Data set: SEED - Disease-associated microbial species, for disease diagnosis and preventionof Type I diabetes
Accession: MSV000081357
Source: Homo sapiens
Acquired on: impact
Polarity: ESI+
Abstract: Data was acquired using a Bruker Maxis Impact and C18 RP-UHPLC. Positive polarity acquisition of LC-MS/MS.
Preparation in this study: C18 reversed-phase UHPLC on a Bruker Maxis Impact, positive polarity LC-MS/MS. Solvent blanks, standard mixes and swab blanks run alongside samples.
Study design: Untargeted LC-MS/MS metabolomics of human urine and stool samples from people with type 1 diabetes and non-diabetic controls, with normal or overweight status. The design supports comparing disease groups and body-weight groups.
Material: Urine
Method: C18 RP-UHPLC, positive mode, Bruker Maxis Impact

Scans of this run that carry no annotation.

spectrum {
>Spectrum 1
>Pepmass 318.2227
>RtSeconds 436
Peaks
(318.2229,100.0)
(296.2086,12.1)
(277.1107,29.3)
(251.0938,42.7)
(233.0816,23.1)
(227.1174,11.4)
(225.0753,8.2)
(207.0642,40.8)
(205.1024,9.3)
(189.0541,9.6)
(183.0889,10.6)
(181.0475,11.9)
(163.0363,16.1)
(161.0744,18.2)
(150.0712,9.5)
(149.0681,13.8)
(139.0595,4.1)
(105.0397,7.6)
}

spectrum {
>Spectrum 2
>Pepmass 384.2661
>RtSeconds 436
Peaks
(384.2664,100.0)
(365.1694,4.0)
(362.7549,5.3)
(362.2511,13.1)
(321.1399,4.9)
(293.1603,3.9)
(278.1158,2.5)
(277.1105,13.8)
(251.0940,18.2)
(249.1292,3.2)
(233.0821,12.3)
(225.0764,3.1)
(207.0656,11.3)
(189.0544,4.0)
(183.0877,3.6)
(181.0500,2.3)
(163.0371,4.3)
(161.0746,3.4)
}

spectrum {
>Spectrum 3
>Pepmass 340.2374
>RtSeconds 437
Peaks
(340.2378,100.0)
(321.1369,6.3)
(318.7250,5.5)
(318.2243,12.1)
(277.1100,19.4)
(251.0944,25.4)
(249.1313,7.2)
(233.0815,18.2)
(227.1164,6.2)
(207.0643,19.0)
(205.1036,6.9)
(189.0542,5.3)
(183.0889,7.2)
(181.0475,8.5)
(163.0845,12.2)
(163.0353,8.8)
(161.0735,5.6)
(105.0393,22.6)
}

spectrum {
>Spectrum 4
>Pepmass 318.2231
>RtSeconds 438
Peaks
(318.2233,100.0)
(296.2082,11.3)
(277.1109,30.6)
(251.0934,34.7)
(233.0821,20.5)
(227.1148,11.2)
(225.0775,8.8)
(207.0656,33.3)
(205.1042,9.2)
(189.0533,12.9)
(183.0880,11.3)
(181.0498,10.6)
(163.0374,14.3)
(161.0739,13.5)
(150.0718,13.1)
(149.0683,16.1)
(139.0604,6.1)
(105.0386,8.7)
}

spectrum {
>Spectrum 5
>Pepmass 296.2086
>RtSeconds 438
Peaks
(296.2095,100.0)
(277.1099,40.5)
(275.2011,8.4)
(274.1935,9.0)
(251.0942,57.1)
(233.0818,37.9)
(225.0781,9.9)
(207.0649,51.2)
(205.1035,24.8)
(189.0531,14.9)
(183.0880,26.5)
(181.0487,18.1)
(163.0363,27.6)
(161.0740,42.0)
(148.0659,11.1)
(145.0253,13.1)
(139.0600,11.9)
(119.0086,6.2)
}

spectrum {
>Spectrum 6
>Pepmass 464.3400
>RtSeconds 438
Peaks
(464.3335,10.2)
(433.3046,15.4)
(415.2985,13.1)
(389.2772,13.3)
(333.2050,22.9)
(318.2236,14.1)
(296.2064,29.2)
(289.1812,11.3)
(283.1893,11.4)
(277.1100,11.7)
(274.1942,10.3)
(251.0926,13.6)
(207.0651,15.1)
(177.1216,38.1)
(133.0930,100.0)
(89.0643,83.6)
(85.1054,23.4)
(71.0897,11.0)
}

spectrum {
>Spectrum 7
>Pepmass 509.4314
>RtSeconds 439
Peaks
(507.3569,21.4)
(483.8164,12.1)
(483.3158,18.7)
(475.8380,9.7)
(362.2521,11.5)
(340.2385,25.0)
(333.2077,12.1)
(318.2247,11.3)
(296.2097,14.1)
(274.1931,16.6)
(251.0932,12.9)
(233.0813,11.0)
(207.0646,9.5)
(177.1218,29.7)
(133.0929,100.0)
(89.0643,97.5)
(85.1050,25.8)
(71.0900,12.8)
}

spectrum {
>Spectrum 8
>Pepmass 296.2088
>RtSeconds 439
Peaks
(296.2093,100.0)
(277.1113,31.4)
(274.1948,8.2)
(251.0939,46.2)
(233.0829,32.9)
(225.0771,10.6)
(207.0650,44.5)
(205.1010,18.4)
(189.0540,14.4)
(183.0876,19.4)
(181.0475,14.7)
(163.0363,17.8)
(161.0737,17.8)
(148.0630,6.2)
(145.0258,9.7)
(137.0203,7.9)
(119.0064,6.7)
(95.0907,6.2)
}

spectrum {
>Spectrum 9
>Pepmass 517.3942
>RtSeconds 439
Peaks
(517.3983,100.0)
(515.3796,1.1)
(514.8417,0.6)
(514.3386,0.6)
(377.2322,0.6)
(333.2097,0.6)
(177.1220,1.1)
(144.0849,1.2)
(133.0930,1.6)
(89.0646,1.4)
}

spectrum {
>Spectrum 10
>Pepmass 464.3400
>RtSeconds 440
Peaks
(439.2891,12.4)
(433.3053,14.2)
(415.2972,16.1)
(345.2518,14.1)
(333.2057,16.1)
(318.2227,17.1)
(296.2076,32.2)
(289.1791,17.5)
(277.1105,11.5)
(274.1956,17.4)
(252.1807,11.9)
(251.0956,13.2)
(233.0827,13.6)
(177.1229,44.6)
(133.0927,100.0)
(89.0643,96.0)
(85.1046,23.6)
(71.0901,13.2)
}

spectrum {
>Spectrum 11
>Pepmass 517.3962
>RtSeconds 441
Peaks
(517.3976,100.0)
(515.3804,1.2)
(177.1203,0.9)
(133.0928,1.0)
(89.0640,0.9)
}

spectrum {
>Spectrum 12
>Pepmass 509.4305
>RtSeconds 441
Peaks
(507.3535,13.0)
(483.8167,9.1)
(475.8337,8.6)
(475.3300,13.5)
(362.2527,13.9)
(340.2375,13.6)
(327.2184,12.9)
(318.2249,9.5)
(296.2085,11.1)
(277.1154,7.7)
(274.6964,12.3)
(274.1936,25.3)
(251.0921,13.0)
(177.1219,37.6)
(133.0928,100.0)
(89.0642,93.0)
(85.1053,26.6)
(71.0894,13.6)
}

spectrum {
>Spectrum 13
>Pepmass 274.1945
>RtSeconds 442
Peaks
(274.1953,90.2)
(252.0961,9.0)
(251.0931,75.6)
(233.0826,54.5)
(225.0779,25.0)
(208.0682,9.3)
(207.0647,100.0)
(189.0518,28.6)
(183.0876,68.9)
(181.0468,47.5)
(163.0372,57.4)
(161.0733,74.0)
(148.0642,19.2)
(145.0245,35.8)
(139.0589,34.6)
(137.0203,14.4)
(126.0497,8.5)
(119.0075,14.4)
}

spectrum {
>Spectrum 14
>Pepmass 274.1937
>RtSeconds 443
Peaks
(274.1939,84.5)
(251.0937,95.3)
(233.0817,53.8)
(225.0762,21.2)
(207.0652,100.0)
(197.0222,9.8)
(189.0514,44.3)
(183.0876,80.1)
(181.0480,44.4)
(163.0358,66.3)
(161.0740,50.3)
(148.0625,14.1)
(145.0253,42.0)
(139.0595,36.6)
(137.0194,15.3)
(126.0480,13.2)
(119.0079,18.9)
(100.9946,12.3)
}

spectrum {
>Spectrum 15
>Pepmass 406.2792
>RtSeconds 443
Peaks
(406.2803,100.0)
(384.7657,3.8)
(384.2645,9.9)
(365.1694,3.1)
(321.1393,5.5)
(315.1734,2.8)
(277.1095,11.3)
(271.1461,2.7)
(252.1805,7.9)
(251.0934,16.1)
(233.0819,8.1)
(207.0664,7.3)
(196.0959,2.6)
(183.0886,2.6)
(181.0476,3.0)
(163.0355,4.1)
(161.0740,4.7)
(89.0636,3.1)
}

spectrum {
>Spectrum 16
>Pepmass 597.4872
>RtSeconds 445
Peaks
(594.4172,9.8)
(548.3822,12.8)
(531.4135,11.1)
(415.2739,7.4)
(385.2697,9.7)
(384.7667,25.3)
(384.2657,62.4)
(362.7544,9.0)
(362.2509,20.0)
(340.7396,6.9)
(340.2366,20.3)
(318.2244,22.3)
(221.1487,8.6)
(183.2202,14.6)
(177.1220,33.2)
(133.0927,100.0)
(89.0647,64.0)
(85.1053,16.5)
}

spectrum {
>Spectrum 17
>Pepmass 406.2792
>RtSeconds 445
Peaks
(406.2802,100.0)
(384.7666,7.6)
(384.2659,10.2)
(321.1374,9.2)
(315.1711,4.3)
(293.1575,3.4)
(277.1121,11.2)
(252.1794,12.4)
(251.0933,14.5)
(233.0795,7.4)
(227.1179,5.1)
(225.0795,2.7)
(207.0660,13.2)
(183.0861,2.8)
(181.0464,3.7)
(163.0852,3.5)
(163.0352,3.0)
(161.0705,6.5)
}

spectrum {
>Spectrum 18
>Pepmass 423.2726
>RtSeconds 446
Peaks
(237.0650,5.1)
(199.0110,15.8)
(182.0026,5.0)
(180.9995,100.0)
(162.9880,33.5)
(153.0030,44.8)
(134.9912,11.0)
}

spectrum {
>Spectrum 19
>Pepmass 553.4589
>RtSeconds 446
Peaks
(504.3545,7.8)
(487.3842,4.1)
(371.2505,4.7)
(341.2397,9.9)
(340.7394,42.3)
(340.2375,100.0)
(318.7271,5.4)
(318.2208,15.3)
(296.2069,6.8)
(183.2197,5.1)
(177.1207,21.4)
(133.0928,61.7)
(99.1226,4.1)
(89.0642,46.9)
(85.1060,8.6)
(71.0900,6.0)
}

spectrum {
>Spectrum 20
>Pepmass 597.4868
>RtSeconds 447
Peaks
(595.2808,9.7)
(594.4195,13.1)
(548.3839,12.2)
(531.4131,13.1)
(385.2711,8.1)
(384.7682,34.3)
(384.2643,93.1)
(362.2502,11.2)
(340.2391,11.5)
(318.2239,15.9)
(183.2218,14.2)
(177.1213,49.8)
(133.0925,100.0)
(117.0969,7.6)
(113.1385,8.8)
(89.0641,76.6)
(85.1053,18.8)
(71.0888,8.8)
}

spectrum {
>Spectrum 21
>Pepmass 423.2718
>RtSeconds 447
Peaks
(237.0647,4.8)
(199.0106,14.9)
(182.0027,4.8)
(180.9992,100.0)
(162.9877,33.1)
(153.0027,42.8)
(134.9911,11.4)
}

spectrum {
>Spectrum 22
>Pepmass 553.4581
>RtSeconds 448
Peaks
(551.3703,6.1)
(504.3572,7.8)
(371.2468,7.7)
(341.2389,11.6)
(340.7385,40.7)
(340.2365,100.0)
(318.2228,14.0)
(296.2071,10.2)
(221.1490,6.0)
(183.2198,10.6)
(178.1265,5.1)
(177.1219,31.0)
(134.0965,7.6)
(133.0925,80.6)
(89.0641,67.5)
(87.0479,5.9)
(85.1054,12.6)
(71.0889,7.5)
}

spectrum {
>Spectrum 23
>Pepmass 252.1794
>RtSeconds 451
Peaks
(252.1809,19.0)
(233.0819,49.8)
(225.0769,17.7)
(207.0647,82.5)
(189.0515,33.8)
(181.0477,69.6)
(163.0361,100.0)
(161.0732,72.0)
(161.0204,7.1)
(160.0669,11.4)
(148.0654,25.3)
(145.0239,39.8)
(139.0583,36.9)
(137.0189,17.9)
(135.0549,13.3)
(126.0495,35.0)
(119.0066,27.7)
(100.9968,16.8)
}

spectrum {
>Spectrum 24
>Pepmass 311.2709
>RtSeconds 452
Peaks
(311.2711,100.0)
(189.0542,4.8)
(163.0367,4.7)
(149.0677,40.9)
(135.0868,5.6)
(123.1236,5.4)
(123.0872,5.2)
(109.1054,7.3)
(105.0385,20.7)
}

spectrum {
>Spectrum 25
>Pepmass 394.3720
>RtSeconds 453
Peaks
(391.7795,13.0)
(391.2714,6.6)
(377.3435,15.7)
(277.1082,10.0)
(251.0903,10.9)
(230.1689,12.7)
(207.0636,11.6)
(196.1343,9.5)
(195.1330,65.0)
(177.1217,19.1)
(159.1246,8.3)
(157.1079,8.5)
(151.1049,23.8)
(133.0924,84.6)
(99.1226,6.4)
(89.0639,100.0)
(85.1047,23.0)
(71.0892,13.6)
}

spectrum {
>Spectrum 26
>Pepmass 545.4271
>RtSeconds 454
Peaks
(545.4269,100.0)
(543.4114,2.3)
(503.3477,0.9)
(487.3846,1.4)
(337.1214,0.7)
}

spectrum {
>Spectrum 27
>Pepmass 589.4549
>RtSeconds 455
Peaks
(589.4549,100.0)
(587.4395,3.1)
(547.3758,1.4)
(531.4098,0.6)
}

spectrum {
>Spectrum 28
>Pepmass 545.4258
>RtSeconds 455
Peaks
(545.4267,100.0)
(543.4108,2.3)
(503.3481,0.7)
(487.3808,1.2)
(337.1207,0.9)
}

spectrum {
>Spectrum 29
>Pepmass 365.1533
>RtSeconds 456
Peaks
(365.1529,100.0)
(363.2507,9.1)
(362.7517,25.8)
(362.2506,14.7)
(277.1080,9.2)
(251.0919,12.8)
(233.0811,8.4)
(230.1602,9.1)
(207.0638,19.9)
(189.0511,6.8)
(177.0168,5.6)
(163.0384,8.5)
(159.0050,5.8)
(148.0651,6.8)
(142.9473,6.5)
(105.0386,5.7)
(98.9786,11.1)
(89.0285,6.3)
}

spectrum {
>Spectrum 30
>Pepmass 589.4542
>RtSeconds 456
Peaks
(589.4548,100.0)
(587.4399,3.2)
(547.3729,1.1)
(409.3664,0.7)
}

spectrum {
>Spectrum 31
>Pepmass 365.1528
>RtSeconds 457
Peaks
(365.1522,100.0)
(363.2518,7.4)
(362.7527,22.1)
(362.2437,7.1)
(277.1064,10.5)
(271.1454,9.7)
(251.0908,11.1)
(245.0819,5.2)
(243.1098,5.7)
(233.0795,6.2)
(230.1658,5.7)
(207.0630,13.9)
(189.0528,4.9)
(177.0183,5.7)
(161.0749,8.1)
(159.0037,5.1)
(105.0377,6.9)
(89.0273,4.8)
}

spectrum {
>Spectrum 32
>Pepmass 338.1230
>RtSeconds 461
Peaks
(338.1233,100.0)
(277.1076,38.3)
(251.0912,31.3)
(233.0779,43.8)
(227.1152,26.0)
(207.0629,31.7)
(189.0489,17.7)
(163.0341,22.2)
(161.0707,28.6)
(105.0359,22.0)
}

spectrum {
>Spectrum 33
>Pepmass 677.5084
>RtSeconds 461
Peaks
(677.5089,100.0)
(675.4866,0.9)
(366.1557,2.7)
(365.1524,13.0)
(338.1244,1.1)
(337.1184,7.1)
}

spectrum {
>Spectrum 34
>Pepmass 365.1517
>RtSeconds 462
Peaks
(365.1511,100.0)
(363.2583,3.1)
(363.2368,2.9)
(303.1952,5.2)
(243.1090,5.6)
}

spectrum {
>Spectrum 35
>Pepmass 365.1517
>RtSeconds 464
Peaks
(365.1521,100.0)
(251.0578,2.4)
(243.1099,7.2)
(163.0819,2.7)
(109.1046,2.2)
(105.0377,3.7)
}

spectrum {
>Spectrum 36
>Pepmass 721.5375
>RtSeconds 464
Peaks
(721.5370,100.0)
(719.5176,0.7)
(718.5070,0.5)
}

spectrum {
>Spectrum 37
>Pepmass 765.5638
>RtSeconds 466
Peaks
(765.5639,100.0)
(763.5474,0.7)
(763.5056,0.7)
(762.5481,0.6)
(449.2714,0.8)
(337.1185,1.5)
}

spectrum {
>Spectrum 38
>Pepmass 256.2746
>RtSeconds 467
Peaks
(256.2744,100.0)
(251.0915,2.5)
(116.1106,4.3)
(102.0957,10.2)
(88.0790,10.7)
(74.0613,3.8)
}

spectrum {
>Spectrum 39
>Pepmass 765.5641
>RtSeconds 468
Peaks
(765.5646,100.0)
(763.5421,1.3)
(763.4895,1.0)
(762.5252,2.1)
(453.2931,1.2)
(452.2895,6.1)
(451.2851,21.6)
(337.1187,4.7)
}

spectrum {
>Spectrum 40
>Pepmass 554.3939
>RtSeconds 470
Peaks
(554.3942,100.0)
(552.3802,1.7)
(551.8801,1.0)
(551.3815,2.3)
(537.4533,0.5)
(534.3452,0.6)
(331.2226,0.5)
(175.1397,0.6)
(117.0973,0.6)
}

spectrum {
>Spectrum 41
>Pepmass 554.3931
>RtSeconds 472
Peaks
(554.3939,100.0)
(552.3939,1.3)
(551.8879,1.3)
(551.3890,2.0)
(505.3507,0.5)
(175.1399,0.6)
(133.0922,1.0)
(117.0960,1.0)
(89.0641,0.5)
}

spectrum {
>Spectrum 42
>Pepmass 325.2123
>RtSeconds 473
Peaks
(325.2115,100.0)
(269.1488,5.9)
(215.0373,5.4)
(197.0206,6.4)
(149.1075,5.5)
}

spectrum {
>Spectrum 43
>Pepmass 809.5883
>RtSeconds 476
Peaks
(809.5903,100.0)
(807.5556,1.3)
(806.5739,1.0)
(805.5447,0.5)
(495.2762,0.7)
(493.3620,0.5)
(383.3290,0.6)
(338.1219,0.7)
(337.1183,2.6)
(133.0919,0.8)
}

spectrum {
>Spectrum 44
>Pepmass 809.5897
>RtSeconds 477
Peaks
(809.5906,100.0)
(807.5632,1.0)
(806.5672,0.9)
(805.5979,0.5)
(495.2744,1.1)
(337.1181,1.9)
(133.0930,0.6)
}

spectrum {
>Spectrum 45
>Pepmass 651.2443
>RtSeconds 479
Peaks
(649.4555,11.3)
(648.4918,8.7)
(338.1219,20.3)
(337.1178,100.0)
}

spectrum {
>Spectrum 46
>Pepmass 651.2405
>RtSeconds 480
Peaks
(649.4554,11.3)
(648.4949,7.7)
(338.1208,19.7)
(337.1178,100.0)
}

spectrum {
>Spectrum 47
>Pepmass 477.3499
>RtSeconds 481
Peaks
(477.3519,100.0)
(475.3310,7.4)
(423.2162,3.5)
(419.2430,2.2)
(417.3034,2.7)
(373.2758,2.5)
(367.1481,2.0)
(364.1894,4.9)
(363.1838,24.0)
(308.1190,4.4)
(307.1213,25.7)
(303.2344,3.1)
(251.0565,21.2)
}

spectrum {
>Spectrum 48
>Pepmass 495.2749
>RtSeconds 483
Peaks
(495.2755,99.0)
(493.3482,100.0)
(493.2727,5.3)
(492.3462,4.7)
(442.2270,9.3)
(441.2242,30.1)
(440.2142,11.9)
(439.2095,26.0)
(385.1591,9.4)
(383.1487,7.1)
(269.1476,4.1)
(133.0903,11.9)
(89.0620,7.7)
}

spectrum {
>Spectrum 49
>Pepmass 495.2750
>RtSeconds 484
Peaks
(495.2762,95.6)
(493.3499,100.0)
(492.3529,11.0)
(479.4132,7.6)
(451.3245,6.3)
(442.2307,11.2)
(441.2274,55.4)
(440.2153,6.3)
(439.2105,42.5)
(393.2040,5.6)
(386.1644,5.8)
(385.1596,14.5)
(365.2082,27.2)
(307.1169,7.0)
(177.1196,9.4)
(133.0912,23.8)
(89.0648,12.6)
(85.1038,8.3)
}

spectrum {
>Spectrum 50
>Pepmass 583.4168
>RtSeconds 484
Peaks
(583.4155,100.0)
(581.4077,1.4)
(581.3652,1.1)
(581.3091,0.7)
(580.9161,1.1)
(580.3983,0.9)
(568.4693,0.7)
(567.4686,1.1)
(371.2468,1.0)
(285.2899,1.1)
(267.1681,1.3)
(197.2341,0.8)
(177.1185,3.1)
(175.1385,0.7)
(133.0910,5.2)
(117.0948,1.5)
(89.0631,2.4)
(85.1039,1.2)
}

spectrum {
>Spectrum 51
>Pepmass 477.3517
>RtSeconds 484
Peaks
(477.3524,100.0)
(475.3416,7.9)
(474.3450,3.4)
(417.3122,2.2)
(364.1897,3.1)
(363.1871,19.5)
(307.1219,14.8)
(285.2216,1.9)
(283.1774,2.3)
(251.0566,12.3)
(89.0645,2.3)
}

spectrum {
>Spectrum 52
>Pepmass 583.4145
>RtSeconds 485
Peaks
(583.4150,100.0)
(581.3965,1.0)
(581.3169,0.5)
(580.9015,0.7)
(580.4103,1.3)
(567.4697,0.6)
(523.2829,0.9)
(267.1649,0.9)
(177.1172,0.9)
(175.1374,0.6)
(133.0918,1.6)
(117.0947,1.2)
(89.0633,1.3)
}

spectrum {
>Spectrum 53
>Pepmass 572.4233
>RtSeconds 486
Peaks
(572.4317,35.0)
(570.4154,36.3)
(570.3813,25.9)
(569.8898,29.8)
(569.4174,61.1)
(569.3920,57.6)
(563.3973,15.4)
(505.3521,31.6)
(447.3122,18.1)
(389.2675,35.1)
(365.1497,61.7)
(338.1219,17.7)
(337.1164,100.0)
(313.2120,15.2)
(261.1183,44.0)
(233.1849,18.5)
(175.1405,41.7)
(117.0965,80.7)
}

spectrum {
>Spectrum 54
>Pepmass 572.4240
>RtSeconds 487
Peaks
(570.3929,56.2)
(569.8875,51.3)
(569.4234,91.2)
(569.3929,96.2)
(563.3963,50.5)
(505.3616,33.1)
(447.3128,46.9)
(429.3004,24.3)
(389.2659,52.3)
(365.1488,56.1)
(337.1143,100.0)
(331.2181,23.2)
(313.2114,30.4)
(261.1203,62.0)
(255.1642,25.7)
(233.1842,22.0)
(175.1401,59.4)
(117.0952,90.5)
}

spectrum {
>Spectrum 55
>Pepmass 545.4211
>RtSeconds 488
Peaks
(545.4221,100.0)
(543.3947,4.8)
(543.3525,4.5)
(505.3498,1.3)
(338.1218,3.2)
(337.1183,15.3)
(283.2774,1.3)
(233.0865,2.6)
}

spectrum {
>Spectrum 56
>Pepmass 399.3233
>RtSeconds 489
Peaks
(399.3226,100.0)
(397.3097,18.9)
(337.1143,5.4)
(163.0821,4.2)
(105.0388,4.8)
}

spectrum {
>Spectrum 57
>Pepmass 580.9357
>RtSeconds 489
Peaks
(579.4257,17.6)
(579.3735,20.2)
(577.8978,34.2)
(577.4022,28.7)
(563.3974,22.7)
(523.2770,19.2)
(505.3505,21.5)
(447.3094,22.6)
(389.2643,39.0)
(337.1198,14.7)
(319.0673,18.2)
(267.1663,42.4)
(263.0058,100.0)
(244.9982,18.4)
(235.0089,21.1)
(233.1832,16.1)
(180.9981,32.7)
(117.0948,23.7)
}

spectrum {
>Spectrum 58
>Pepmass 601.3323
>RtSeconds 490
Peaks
(601.3320,100.0)
(599.4692,7.0)
(546.2707,4.4)
(545.2681,15.2)
(528.2609,5.0)
(527.2570,13.5)
(501.2750,3.9)
(500.2618,2.5)
(499.2612,9.3)
(472.1952,2.0)
(471.1907,9.9)
(445.2071,1.4)
(443.1969,2.8)
(316.1123,4.8)
(315.1089,32.6)
(259.0437,12.3)
(179.0747,10.4)
(177.0358,2.5)
}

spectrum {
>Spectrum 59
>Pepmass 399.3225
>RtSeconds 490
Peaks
(399.3235,100.0)
(397.3070,14.9)
(337.1160,4.7)
(197.0196,4.1)
(163.0794,4.9)
}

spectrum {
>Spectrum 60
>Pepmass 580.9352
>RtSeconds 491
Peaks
(449.2109,6.2)
(393.1463,6.4)
(375.1317,6.3)
(319.0704,10.3)
(291.0755,4.3)
(264.0072,6.0)
(263.0049,100.0)
(244.9936,22.0)
(237.0607,10.4)
(236.0120,4.1)
(235.0093,33.6)
(219.0143,9.4)
(216.9996,5.1)
(199.0075,9.5)
(180.9960,44.9)
(162.9868,10.1)
(153.0009,7.7)
}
